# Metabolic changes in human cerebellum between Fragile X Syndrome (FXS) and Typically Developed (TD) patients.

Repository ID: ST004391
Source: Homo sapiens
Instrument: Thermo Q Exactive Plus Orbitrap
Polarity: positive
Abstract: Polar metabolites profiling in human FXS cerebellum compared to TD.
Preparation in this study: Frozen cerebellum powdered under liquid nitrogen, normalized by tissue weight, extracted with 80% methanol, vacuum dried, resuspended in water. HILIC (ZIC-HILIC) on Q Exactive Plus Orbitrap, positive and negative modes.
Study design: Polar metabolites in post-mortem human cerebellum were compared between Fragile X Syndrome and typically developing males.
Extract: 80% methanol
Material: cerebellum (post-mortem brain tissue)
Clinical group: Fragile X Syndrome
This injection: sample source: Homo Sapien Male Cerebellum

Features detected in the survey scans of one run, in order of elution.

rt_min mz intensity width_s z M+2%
0.66 866.814 2.1e4 31 - -
0.66 100.051 2.0e4 16 - -
0.66 200.165 1.9e4 23 - -
0.69 565.566 2.7e4 29 - -
0.69 669.621 2.5e4 26 - -
0.69 156.077 1.9e4 20 - -
0.69 622.442 1.8e4 9 - -
0.69 139.087 1.7e4 19 - -
0.69 212.118 1.6e4 9 - -
0.69 203.184 1.6e4 13 - -
0.71 186.197 2.7e4 12 - -
0.71 165.102 2.3e4 35 - -
0.71 610.576 2.1e4 44 - -
0.71 448.363 2.0e4 19 - -
0.71 388.212 1.9e4 7 - -
0.74 202.107 2.8e4 102 - -
0.74 219.186 2.4e4 31 - -
0.74 294.227 2.2e4 10 - -
0.74 936.892 2.1e4 20 - -
0.74 132.089 2.0e4 26 - -
0.74 82.066 1.9e4 22 - -
0.74 209.154 1.9e4 13 - -
0.76 130.154 7.5e4 26 - -
0.76 187.122 1.6e4 23 - -
0.79 131.156 3.4e4 40 - -
0.79 155.047 2.8e4 60 - -
0.79 149.060 2.5e4 32 - -
0.79 123.092 2.3e4 12 - -
0.79 167.107 2.3e4 47 - -
0.79 225.134 1.8e4 31 - -
0.81 143.082 2.3e4 78 - -
0.81 147.065 2.1e4 22 - -
0.81 184.133 1.9e4 9 - -
0.81 380.173 1.7e4 19 - -
0.83 124.087 6.5e4 48 - -
0.83 522.597 2.7e4 37 - -
0.83 422.384 2.3e4 26 - -
0.83 848.767 2.1e4 10 - -
0.83 157.994 2.0e4 25 - -
0.83 168.113 1.5e4 13 - -
